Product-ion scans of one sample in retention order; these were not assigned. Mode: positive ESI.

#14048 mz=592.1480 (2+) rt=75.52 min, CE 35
287.1968 / 1.9
306.1074 / 2.6
406.9020 / 2.0
449.2878 / 100.0
457.6274 / 6.7
458.5464 / 21.1
459.6385 / 3.3
460.3839 / 1.9
469.3275 / 3.4
470.0128 / 1.2
611.1949 / 1.7

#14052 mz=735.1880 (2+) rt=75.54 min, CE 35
222.2297 / 38.0
379.1130 / 44.2
425.3114 / 44.4
453.2634 / 50.2
507.3751 / 50.2
523.4382 / 78.3
541.2990 / 69.7
551.4789 / 90.2
592.2504 / 93.2
600.4660 / 71.5
615.5859 / 49.1
691.4908 / 81.0
716.8365 / 100.0
717.6823 / 55.7

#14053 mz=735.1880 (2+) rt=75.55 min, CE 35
425.3361 / 2.0
453.3288 / 2.1
469.4091 / 3.0
523.2999 / 6.5
573.1786 / 4.9
592.1251 / 100.0
592.7277 / 34.1
610.7598 / 1.4
611.7310 / 1.5
614.3954 / 1.3
637.5763 / 3.1
651.6573 / 1.4
717.4131 / 2.8
718.9026 / 1.3

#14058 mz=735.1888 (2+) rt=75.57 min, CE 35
323.2802 / 21.8
425.1201 / 56.2
441.2158 / 20.3
453.2046 / 34.6
507.5182 / 38.9
523.3395 / 71.3
541.3585 / 37.2
563.4568 / 26.0
591.2420 / 27.7
592.1865 / 100.0
600.6128 / 50.6
691.4272 / 20.9
716.6140 / 45.5
717.6840 / 88.2

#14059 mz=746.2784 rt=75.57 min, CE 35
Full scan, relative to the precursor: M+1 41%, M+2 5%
499.3066 / 26.0
558.6121 / 19.1
569.4097 / 30.6
599.3615 / 19.6
603.0833 / 20.8
625.9599 / 30.2
627.3749 / 21.4
667.4020 / 18.8
670.6262 / 27.2
686.3179 / 21.3
700.3859 / 29.1
702.4717 / 35.2
727.6202 / 72.9
728.6932 / 100.0

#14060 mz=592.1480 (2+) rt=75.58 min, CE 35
287.1535 / 2.4
306.3394 / 1.2
407.0528 / 1.3
449.3205 / 100.0
458.1173 / 19.9
459.0474 / 7.6
460.0032 / 4.3
460.9810 / 1.5
469.5850 / 4.4

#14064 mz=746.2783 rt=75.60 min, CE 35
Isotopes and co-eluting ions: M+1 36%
435.3118 / 50.1
463.4722 / 39.9
489.0691 / 52.9
519.3380 / 42.2
545.4560 / 32.1
569.6230 / 81.7
570.5319 / 41.4
591.0295 / 34.8
601.4771 / 48.4
661.9536 / 42.8
672.1760 / 38.2
701.6868 / 36.5
727.5615 / 100.0
728.2512 / 68.9

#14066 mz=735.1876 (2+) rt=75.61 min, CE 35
287.0262 / 18.3
381.5126 / 16.4
425.1371 / 38.4
448.6295 / 28.9
517.3587 / 36.9
523.4930 / 52.0
541.2632 / 29.5
551.1318 / 28.5
592.0248 / 100.0
609.2975 / 18.4
691.5496 / 16.6
702.4810 / 24.8
716.6109 / 31.0
717.5044 / 56.9

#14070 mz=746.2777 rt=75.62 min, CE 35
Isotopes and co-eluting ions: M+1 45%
365.2514 / 27.6
487.2053 / 35.6
491.1966 / 31.7
529.2552 / 31.6
534.8965 / 29.4
573.7392 / 38.9
574.8090 / 64.9
588.5045 / 41.2
602.8212 / 63.8
605.3405 / 26.6
661.4726 / 27.4
714.6063 / 43.7
727.3354 / 100.0
728.2934 / 28.0

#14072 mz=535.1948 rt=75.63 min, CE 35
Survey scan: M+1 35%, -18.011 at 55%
162.9588 / 26.1
177.0809 / 25.9
323.1986 / 10.9
341.1608 / 16.1
343.1732 / 7.8
373.1259 / 100.0
391.6729 / 13.5
476.0223 / 28.0
489.2727 / 33.0
490.6533 / 11.2
491.2963 / 28.9
516.3181 / 12.0
517.1574 / 26.3
520.1987 / 13.8

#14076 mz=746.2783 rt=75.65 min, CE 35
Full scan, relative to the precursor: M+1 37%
483.6979 / 40.8
503.3483 / 36.0
504.1555 / 41.4
573.2616 / 51.6
602.7166 / 38.6
611.3342 / 43.6
617.6863 / 38.5
686.3273 / 48.1
709.6768 / 39.5
710.4527 / 62.2
713.7693 / 34.0
718.1736 / 47.2
727.4056 / 100.0
728.1598 / 96.6

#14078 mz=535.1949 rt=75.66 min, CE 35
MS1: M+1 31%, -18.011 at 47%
163.1068 / 27.0
177.0880 / 59.2
291.3317 / 12.4
373.1392 / 100.0
392.2477 / 20.8
475.3449 / 13.5
476.1959 / 38.3
477.4092 / 12.6
479.3975 / 18.5
489.1412 / 52.3
490.4033 / 19.6
491.2736 / 26.8
516.4613 / 14.7
517.4396 / 50.3

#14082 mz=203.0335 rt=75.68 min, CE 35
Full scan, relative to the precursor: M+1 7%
118.9887 / 1.8
130.9432 / 20.6
147.0021 / 37.3
158.9995 / 100.0
175.0165 / 32.5

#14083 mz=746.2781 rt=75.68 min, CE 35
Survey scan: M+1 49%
287.7021 / 22.1
421.1176 / 15.0
519.4820 / 28.2
520.4767 / 16.8
573.5180 / 17.7
630.5748 / 19.9
659.9565 / 19.9
672.5359 / 28.2
701.0053 / 18.7
710.1467 / 24.0
715.3145 / 18.3
722.6671 / 15.2
727.6591 / 100.0
729.2249 / 15.2

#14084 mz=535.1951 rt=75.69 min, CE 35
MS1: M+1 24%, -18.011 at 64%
163.0591 / 26.6
177.1158 / 26.0
309.2488 / 13.7
323.0552 / 15.7
341.0012 / 19.8
373.0709 / 100.0
391.9496 / 40.4
475.7716 / 28.4
477.2587 / 13.4
489.0906 / 45.2
491.2552 / 27.4
516.6962 / 59.1
517.3924 / 49.1
526.3842 / 13.7

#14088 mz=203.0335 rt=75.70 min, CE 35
118.9792 / 1.8
131.0081 / 18.2
146.9800 / 39.1
158.9973 / 100.0
161.0720 / 1.1
175.0312 / 35.8

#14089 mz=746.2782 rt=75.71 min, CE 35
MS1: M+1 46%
455.3528 / 14.7
459.8720 / 22.2
488.2932 / 11.4
502.2629 / 11.6
519.6008 / 23.0
571.0553 / 17.7
573.9233 / 18.2
629.5406 / 16.2
700.3571 / 17.5
705.0430 / 22.6
709.8012 / 19.9
723.0688 / 12.2
727.5263 / 100.0
728.3931 / 22.8

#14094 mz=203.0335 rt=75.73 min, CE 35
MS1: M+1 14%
103.0428 / 1.1
119.0324 / 2.2
130.9933 / 20.7
133.0528 / 1.1
146.9641 / 44.1
158.9477 / 100.0
175.0293 / 34.7

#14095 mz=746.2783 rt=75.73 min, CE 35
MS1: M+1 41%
445.7557 / 41.4
551.5757 / 38.1
557.6268 / 22.5
561.2730 / 20.6
573.4212 / 20.3
583.7645 / 66.4
584.6743 / 27.3
634.4417 / 20.0
669.3827 / 27.6
691.1761 / 27.1
710.0994 / 34.4
721.5887 / 21.5
727.6010 / 100.0
728.5771 / 83.1

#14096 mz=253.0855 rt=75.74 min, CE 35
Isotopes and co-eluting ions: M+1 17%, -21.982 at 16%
102.8795 / 4.1
128.9796 / 21.4
151.0794 / 100.0
167.1530 / 4.2
169.0228 / 5.6
195.2054 / 4.9
197.1657 / 7.1
209.1602 / 4.1
217.1549 / 9.7
225.1403 / 16.4
234.2060 / 5.0
235.2052 / 30.1
238.1395 / 16.1
239.1365 / 4.6

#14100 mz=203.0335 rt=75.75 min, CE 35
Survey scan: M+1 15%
130.9890 / 18.2
147.0416 / 38.2
158.9235 / 100.0
174.9880 / 30.2

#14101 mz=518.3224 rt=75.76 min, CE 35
184.0215 / 100.0
500.4132 / 68.0

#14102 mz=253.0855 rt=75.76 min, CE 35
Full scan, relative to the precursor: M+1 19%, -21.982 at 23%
95.0284 / 3.5
129.0318 / 15.8
150.9577 / 100.0
152.0795 / 6.9
168.9984 / 5.7
179.1165 / 3.8
183.1366 / 2.8
197.1279 / 5.7
207.0736 / 2.9
211.1657 / 5.2
225.1361 / 13.3
235.1029 / 21.2
238.0216 / 18.2
239.0441 / 2.8

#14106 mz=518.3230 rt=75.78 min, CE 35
184.0787 / 100.0
486.2350 / 1.2
500.3998 / 69.6

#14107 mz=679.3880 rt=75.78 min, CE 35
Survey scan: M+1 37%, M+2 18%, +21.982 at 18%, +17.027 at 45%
291.1496 / 18.9
385.3508 / 33.7
407.2972 / 17.3
413.3995 / 26.7
455.9434 / 38.7
473.2699 / 30.5
506.4261 / 39.6
507.2139 / 25.4
511.4106 / 28.6
535.4315 / 79.0
564.1410 / 20.9
629.4500 / 21.5
660.5391 / 28.8
661.5732 / 100.0

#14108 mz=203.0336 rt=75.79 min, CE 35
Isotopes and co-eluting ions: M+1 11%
103.0709 / 1.8
118.9609 / 1.7
130.9917 / 20.6
132.8802 / 1.6
146.9651 / 43.6
159.0232 / 100.0
161.1403 / 1.9
175.0662 / 36.0
185.2221 / 2.5

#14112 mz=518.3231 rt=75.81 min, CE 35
184.0089 / 100.0
500.4115 / 57.9

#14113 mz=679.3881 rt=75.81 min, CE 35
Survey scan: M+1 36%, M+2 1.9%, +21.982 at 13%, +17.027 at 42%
336.2957 / 33.9
381.2095 / 33.9
385.2963 / 98.8
465.3028 / 73.9
505.5629 / 41.7
506.3798 / 87.9
535.4024 / 83.4
543.5928 / 45.1
567.7759 / 23.7
617.2808 / 31.2
621.7690 / 29.2
643.3722 / 27.8
656.4432 / 28.2
661.5589 / 100.0

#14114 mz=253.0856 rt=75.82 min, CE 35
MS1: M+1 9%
95.0478 / 3.7
123.1028 / 3.4
128.9707 / 6.8
151.0651 / 100.0
152.1407 / 8.2
179.1511 / 4.2
192.9145 / 2.4
197.1713 / 6.7
211.0621 / 4.8
211.9545 / 4.3
217.0473 / 5.3
225.0486 / 12.5
238.1693 / 13.3
238.9906 / 4.2

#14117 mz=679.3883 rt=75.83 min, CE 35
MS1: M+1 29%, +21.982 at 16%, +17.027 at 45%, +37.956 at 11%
349.3239 / 27.6
385.2592 / 100.0
414.3039 / 25.8
480.5335 / 30.0
506.2886 / 68.2
507.2977 / 53.5
535.4455 / 87.3
542.5751 / 22.2
545.3543 / 23.0
587.2783 / 24.2
632.8970 / 32.1
652.2026 / 26.3
660.4356 / 35.5
661.4302 / 79.5

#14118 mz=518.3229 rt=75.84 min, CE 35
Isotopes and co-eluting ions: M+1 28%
184.0229 / 100.0
500.3901 / 68.0

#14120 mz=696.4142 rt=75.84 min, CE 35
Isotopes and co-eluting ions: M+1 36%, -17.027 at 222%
310.0925 / 33.1
340.1340 / 32.6
400.3461 / 23.1
451.1678 / 29.4
466.8797 / 27.1
499.2559 / 35.4
506.0970 / 51.5
523.3264 / 55.6
552.8458 / 32.7
591.0989 / 26.8
622.7773 / 25.9
664.4569 / 23.7
677.9525 / 100.0
678.6121 / 53.4

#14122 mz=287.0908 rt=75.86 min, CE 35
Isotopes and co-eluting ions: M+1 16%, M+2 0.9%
201.0163 / 2.1
202.9900 / 100.0

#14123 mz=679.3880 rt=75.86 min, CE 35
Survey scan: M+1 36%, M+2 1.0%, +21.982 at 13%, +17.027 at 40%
349.0568 / 69.4
367.2239 / 30.0
385.3553 / 41.6
421.1600 / 23.3
506.3148 / 96.2
521.4283 / 24.8
535.4277 / 88.3
619.4468 / 54.4
621.5045 / 32.8
629.2239 / 22.3
647.5276 / 57.0
660.2641 / 63.6
660.9526 / 33.8
661.6254 / 100.0

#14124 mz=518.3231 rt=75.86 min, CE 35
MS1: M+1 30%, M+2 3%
184.0615 / 100.0
500.3721 / 64.6

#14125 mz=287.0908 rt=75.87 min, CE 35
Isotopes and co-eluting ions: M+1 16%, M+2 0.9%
201.0273 / 2.5
202.9563 / 100.0
203.9812 / 22.5
215.0924 / 1.1

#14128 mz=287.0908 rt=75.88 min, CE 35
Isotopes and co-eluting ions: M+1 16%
200.9998 / 2.7
202.9504 / 100.0
214.9809 / 1.6

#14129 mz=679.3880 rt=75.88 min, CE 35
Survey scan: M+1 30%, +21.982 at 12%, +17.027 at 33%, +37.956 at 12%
349.2428 / 24.4
362.9949 / 29.0
367.1647 / 22.1
385.2892 / 100.0
434.8014 / 22.8
506.2711 / 43.2
515.3718 / 20.3
553.1699 / 21.0
575.3810 / 25.4
591.3727 / 22.2
607.0115 / 42.8
621.5921 / 41.6
646.9029 / 22.5
661.4699 / 97.1

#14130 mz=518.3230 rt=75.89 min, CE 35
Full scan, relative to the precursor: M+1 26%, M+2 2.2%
184.0198 / 100.0
500.4103 / 67.9

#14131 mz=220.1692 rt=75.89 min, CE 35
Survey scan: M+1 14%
104.9609 / 25.2
121.9755 / 100.0

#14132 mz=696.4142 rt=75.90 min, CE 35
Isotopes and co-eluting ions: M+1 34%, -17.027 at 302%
316.2658 / 31.0
392.2520 / 35.6
427.7606 / 26.7
487.4445 / 42.0
507.3371 / 25.3
558.4344 / 24.2
564.6196 / 40.5
651.9523 / 31.9
659.6511 / 47.9
664.2781 / 73.2
672.9182 / 27.6
676.5003 / 25.8
677.6072 / 100.0
678.6645 / 60.0

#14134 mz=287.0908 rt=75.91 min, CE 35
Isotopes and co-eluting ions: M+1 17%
200.9985 / 2.4
202.1823 / 4.5
202.9921 / 100.0
215.1363 / 1.1

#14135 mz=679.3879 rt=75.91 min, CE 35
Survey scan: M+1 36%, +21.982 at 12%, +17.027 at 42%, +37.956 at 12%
348.8033 / 51.9
413.4274 / 38.9
461.1767 / 48.8
493.4994 / 35.5
506.8020 / 51.1
507.7711 / 45.9
535.4255 / 38.5
565.6702 / 36.8
579.0714 / 62.9
598.5579 / 41.0
599.1909 / 43.7
635.7120 / 50.3
660.5891 / 100.0
661.3311 / 99.6

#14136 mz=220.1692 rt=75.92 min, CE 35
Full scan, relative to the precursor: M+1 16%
104.9883 / 26.5
122.0122 / 100.0

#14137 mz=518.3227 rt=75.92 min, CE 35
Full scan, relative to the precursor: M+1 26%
184.0205 / 100.0
359.4579 / 1.2
500.3851 / 69.2

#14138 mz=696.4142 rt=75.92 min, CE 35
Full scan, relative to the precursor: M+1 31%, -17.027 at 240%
354.9226 / 58.6
436.9467 / 21.9
449.9630 / 30.8
466.3818 / 36.9
503.4076 / 43.8
516.9189 / 44.4
525.3645 / 37.5
527.9955 / 34.3
629.4932 / 20.9
650.6888 / 36.6
660.3504 / 40.5
665.3994 / 31.6
678.5002 / 100.0
679.6651 / 23.3

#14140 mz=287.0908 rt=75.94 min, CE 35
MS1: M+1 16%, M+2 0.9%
201.0845 / 2.2
202.0264 / 3.2
202.9807 / 100.0
215.0682 / 1.3

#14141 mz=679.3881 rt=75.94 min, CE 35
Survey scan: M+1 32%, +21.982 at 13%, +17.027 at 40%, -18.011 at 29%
367.2928 / 20.9
385.4695 / 28.2
437.3575 / 27.2
467.2276 / 19.3
477.3593 / 22.6
506.3163 / 21.9
507.2744 / 16.1
535.5546 / 28.1
553.5831 / 22.1
577.5493 / 16.0
598.9221 / 16.3
660.4717 / 100.0
661.5555 / 71.9
662.7722 / 18.7

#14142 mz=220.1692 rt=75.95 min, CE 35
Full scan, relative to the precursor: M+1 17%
104.9713 / 24.2
121.9947 / 100.0

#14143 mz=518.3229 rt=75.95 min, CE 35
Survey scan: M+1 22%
184.0321 / 100.0
500.3699 / 65.0

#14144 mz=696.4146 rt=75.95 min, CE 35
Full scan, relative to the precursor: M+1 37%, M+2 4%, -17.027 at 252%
293.1113 / 22.1
436.3845 / 22.1
475.2947 / 28.5
562.5035 / 20.9
571.7302 / 26.2
577.6015 / 26.0
599.0200 / 23.4
652.7339 / 26.9
659.9613 / 44.6
660.8467 / 35.5
674.2020 / 71.8
677.7858 / 96.8
678.5373 / 100.0
679.1551 / 51.5

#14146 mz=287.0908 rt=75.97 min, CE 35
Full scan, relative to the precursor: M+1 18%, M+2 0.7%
201.0070 / 2.6
202.9199 / 100.0
215.0650 / 1.6

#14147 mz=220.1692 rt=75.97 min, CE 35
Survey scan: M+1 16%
104.9933 / 26.1
121.9960 / 100.0

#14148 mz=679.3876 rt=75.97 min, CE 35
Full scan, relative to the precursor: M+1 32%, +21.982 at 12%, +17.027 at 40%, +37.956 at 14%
327.0338 / 25.0
343.7461 / 18.5
399.1578 / 23.4
413.3773 / 24.7
447.3763 / 18.7
453.4954 / 26.3
505.0479 / 20.9
586.3029 / 19.5
587.1422 / 21.5
591.6091 / 25.1
635.3423 / 22.4
660.5527 / 50.7
661.5089 / 100.0
662.4085 / 20.8

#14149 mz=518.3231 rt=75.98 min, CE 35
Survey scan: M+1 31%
184.0367 / 100.0
500.4062 / 71.7

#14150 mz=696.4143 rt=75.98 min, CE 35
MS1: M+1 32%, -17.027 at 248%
320.9733 / 20.7
355.1620 / 22.7
421.7802 / 22.6
425.1681 / 23.6
499.3978 / 29.2
568.3791 / 31.5
582.2819 / 51.5
584.2551 / 20.2
624.3920 / 44.2
653.8881 / 22.6
660.7803 / 75.3
664.2796 / 40.9
677.4702 / 40.4
678.5112 / 100.0

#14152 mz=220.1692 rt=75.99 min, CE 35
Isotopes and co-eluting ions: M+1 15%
105.0409 / 24.9
121.9711 / 100.0

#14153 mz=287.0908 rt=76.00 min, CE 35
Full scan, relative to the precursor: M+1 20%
201.0183 / 2.6
202.1628 / 5.5
203.0071 / 100.0
215.0589 / 1.3

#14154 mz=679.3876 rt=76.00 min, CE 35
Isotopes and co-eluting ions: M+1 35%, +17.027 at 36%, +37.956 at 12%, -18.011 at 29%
269.0049 / 22.2
349.3478 / 25.5
413.1597 / 38.6
506.0729 / 74.9
523.2318 / 24.8
532.8472 / 27.5
544.8356 / 42.2
547.6684 / 35.4
566.3189 / 22.5
614.4957 / 30.8
621.4019 / 24.2
643.3923 / 30.6
660.3652 / 100.0
661.3731 / 81.1

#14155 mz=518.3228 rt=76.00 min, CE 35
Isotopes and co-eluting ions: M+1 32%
184.0086 / 100.0
500.3924 / 66.9

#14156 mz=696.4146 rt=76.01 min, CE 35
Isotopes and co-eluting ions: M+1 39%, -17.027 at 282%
315.2670 / 19.4
362.2889 / 25.9
390.3342 / 22.1
428.7096 / 48.7
454.3045 / 30.2
499.4873 / 40.7
571.6230 / 29.9
584.4576 / 31.5
637.2006 / 21.8
661.1804 / 19.4
664.4969 / 35.7
677.4620 / 41.7
678.4416 / 100.0
679.4169 / 43.3

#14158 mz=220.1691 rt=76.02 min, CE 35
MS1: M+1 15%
105.0688 / 24.5
121.9995 / 100.0

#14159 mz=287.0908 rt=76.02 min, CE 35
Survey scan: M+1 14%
201.0674 / 3.0
202.9395 / 100.0
214.9689 / 1.1

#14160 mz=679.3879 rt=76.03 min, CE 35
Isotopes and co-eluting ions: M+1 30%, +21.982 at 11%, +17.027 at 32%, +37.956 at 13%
329.3943 / 9.5
330.3718 / 10.1
351.1185 / 12.0
387.3740 / 10.8
456.9233 / 18.0
461.7787 / 9.3
506.4690 / 15.1
507.3502 / 11.6
516.4498 / 9.6
552.9377 / 9.3
647.5817 / 13.8
651.5706 / 12.4
657.2421 / 27.0
661.4666 / 100.0

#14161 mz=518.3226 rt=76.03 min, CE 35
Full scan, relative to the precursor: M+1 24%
184.0253 / 100.0
500.4792 / 68.4

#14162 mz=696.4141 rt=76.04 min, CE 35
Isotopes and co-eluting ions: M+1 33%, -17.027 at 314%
299.9413 / 42.7
312.7499 / 37.4
356.1232 / 36.0
482.2184 / 37.2
485.2438 / 38.7
499.2103 / 34.4
516.9785 / 53.7
534.2436 / 39.9
552.4693 / 34.3
555.0269 / 36.7
608.3483 / 55.5
629.3288 / 33.3
677.6116 / 66.4
678.4568 / 100.0

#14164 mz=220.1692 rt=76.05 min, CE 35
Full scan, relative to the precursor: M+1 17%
104.9615 / 26.3
121.9937 / 100.0

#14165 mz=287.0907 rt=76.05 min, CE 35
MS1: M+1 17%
201.0044 / 2.7
202.9656 / 100.0
215.1064 / 1.4

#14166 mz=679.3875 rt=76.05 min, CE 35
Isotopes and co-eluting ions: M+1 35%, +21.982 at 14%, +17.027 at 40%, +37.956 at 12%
272.8142 / 10.7
281.3221 / 12.3
467.4747 / 12.8
495.2357 / 13.9
507.3264 / 16.9
511.1776 / 11.4
555.4999 / 16.3
591.5385 / 14.5
604.9261 / 31.5
612.1495 / 11.7
647.5226 / 24.5
649.4505 / 14.2
659.8402 / 19.4
661.4301 / 100.0

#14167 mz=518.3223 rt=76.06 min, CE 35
184.0125 / 100.0
500.4658 / 61.4

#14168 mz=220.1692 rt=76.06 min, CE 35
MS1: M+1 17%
105.0444 / 26.0
105.9727 / 13.2
122.0319 / 100.0
122.9927 / 54.5

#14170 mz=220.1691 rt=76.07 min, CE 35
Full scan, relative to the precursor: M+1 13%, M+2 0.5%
105.0015 / 24.1
122.0063 / 100.0

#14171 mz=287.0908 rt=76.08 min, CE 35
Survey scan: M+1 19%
201.0151 / 2.8
202.3101 / 7.8
203.0184 / 100.0
215.0976 / 1.4

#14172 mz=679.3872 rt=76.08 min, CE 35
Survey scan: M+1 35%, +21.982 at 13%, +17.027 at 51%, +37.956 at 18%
329.3963 / 33.2
369.3314 / 25.1
385.3198 / 27.2
460.5400 / 16.6
461.4113 / 20.1
505.4069 / 17.6
506.1814 / 18.3
523.6480 / 20.7
598.0478 / 28.5
619.5782 / 32.7
641.5272 / 36.4
660.9233 / 77.5
661.6637 / 100.0
663.3636 / 19.8

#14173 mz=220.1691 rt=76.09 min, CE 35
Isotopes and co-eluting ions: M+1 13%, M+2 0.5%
104.9968 / 27.5
105.9953 / 20.8
122.0076 / 100.0
122.9916 / 87.1

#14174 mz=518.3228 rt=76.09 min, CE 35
184.0693 / 100.0
500.4001 / 60.2

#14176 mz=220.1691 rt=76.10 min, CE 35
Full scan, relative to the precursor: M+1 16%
105.0403 / 23.4
122.0147 / 100.0

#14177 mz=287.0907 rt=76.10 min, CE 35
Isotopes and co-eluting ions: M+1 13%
200.9546 / 3.4
202.9573 / 100.0
215.1038 / 1.9

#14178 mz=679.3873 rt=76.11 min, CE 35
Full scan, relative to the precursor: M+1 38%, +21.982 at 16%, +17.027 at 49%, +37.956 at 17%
347.3191 / 22.8
361.0351 / 19.5
461.0954 / 24.0
466.3292 / 27.6
506.4380 / 59.0
507.4116 / 53.0
517.5625 / 26.5
535.5189 / 28.5
543.6658 / 19.3
619.5278 / 30.7
655.4899 / 19.9
660.6752 / 35.8
661.4091 / 100.0
669.8647 / 22.9

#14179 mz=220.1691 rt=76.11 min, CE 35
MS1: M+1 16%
105.0171 / 23.9
106.0654 / 12.1
122.0513 / 100.0
123.0780 / 45.3

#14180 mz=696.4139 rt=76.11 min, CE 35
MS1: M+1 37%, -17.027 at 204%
385.0690 / 33.9
466.2806 / 22.5
499.3215 / 45.0
522.5190 / 19.5
523.4911 / 20.6
624.1094 / 21.8
648.1315 / 25.7
652.3080 / 29.2
664.1804 / 27.9
665.8843 / 29.1
674.3482 / 23.4
677.7363 / 28.3
678.4291 / 100.0
686.6763 / 30.0

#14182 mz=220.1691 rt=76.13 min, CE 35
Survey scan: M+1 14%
104.9964 / 23.9
121.9757 / 100.0

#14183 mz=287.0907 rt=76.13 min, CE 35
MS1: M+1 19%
201.0056 / 3.1
202.1422 / 4.6
203.0436 / 100.0
215.0638 / 1.6

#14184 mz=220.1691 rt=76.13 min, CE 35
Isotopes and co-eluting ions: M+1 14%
105.0022 / 26.0
106.0819 / 13.0
122.0137 / 100.0
122.9778 / 57.7

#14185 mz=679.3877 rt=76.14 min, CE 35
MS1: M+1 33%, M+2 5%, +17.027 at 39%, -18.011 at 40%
271.1064 / 35.3
414.3710 / 48.6
428.4249 / 37.4
506.4676 / 59.8
507.4769 / 29.6
557.4222 / 35.2
567.2422 / 83.9
573.3635 / 52.6
583.5358 / 33.9
598.0049 / 29.2
660.7139 / 82.6
661.6681 / 100.0
663.2152 / 32.9
669.8788 / 31.1

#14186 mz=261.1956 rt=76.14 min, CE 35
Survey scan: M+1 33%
120.9563 / 9.5
135.0498 / 9.5
147.0557 / 7.2
161.1090 / 12.0
163.0556 / 29.8
173.1889 / 9.9
188.9579 / 17.9
201.0384 / 15.5
205.1333 / 21.7
206.0036 / 7.6
217.1764 / 22.6
220.0639 / 10.6
243.1605 / 100.0
247.1571 / 7.4

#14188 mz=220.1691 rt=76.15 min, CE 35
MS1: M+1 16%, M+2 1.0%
104.9940 / 25.8
121.9943 / 100.0

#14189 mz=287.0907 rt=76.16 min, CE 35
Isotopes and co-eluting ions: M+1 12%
201.0060 / 2.6
202.1162 / 5.1
203.0132 / 100.0
214.9801 / 1.6

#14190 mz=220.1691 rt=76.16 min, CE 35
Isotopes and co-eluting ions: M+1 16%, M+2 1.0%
104.9859 / 26.3
105.9966 / 14.4
122.0162 / 100.0
123.0873 / 55.0

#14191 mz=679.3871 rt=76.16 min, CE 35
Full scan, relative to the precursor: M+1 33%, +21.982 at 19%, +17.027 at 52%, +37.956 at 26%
243.2094 / 30.5
271.2411 / 47.7
288.2313 / 29.3
413.2222 / 50.7
465.2207 / 32.6
506.4017 / 26.9
535.6707 / 47.0
567.4810 / 33.2
589.6312 / 23.8
591.5369 / 36.8
647.0991 / 24.8
651.5836 / 28.1
660.8384 / 100.0
661.6590 / 39.3

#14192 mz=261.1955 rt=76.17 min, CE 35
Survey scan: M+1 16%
121.1452 / 17.3
147.0284 / 16.1
161.1830 / 19.6
163.0242 / 12.1
177.0469 / 13.1
187.1510 / 15.3
203.1316 / 16.3
204.9616 / 11.7
215.1458 / 22.4
217.0494 / 29.3
220.1100 / 19.2
233.2077 / 15.3
243.0756 / 100.0
252.1306 / 14.9

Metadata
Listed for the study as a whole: Petroselinum crispum, blank sample
Acquired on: LTQ-FT (Thermo Fisher Scientific)
This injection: cultivar: Paramount; tissue: shoot; organism: Petroselinum crispum; treatment: cultivation shelf grown, 34S labeled
Project: LC-MS analysis of parsley
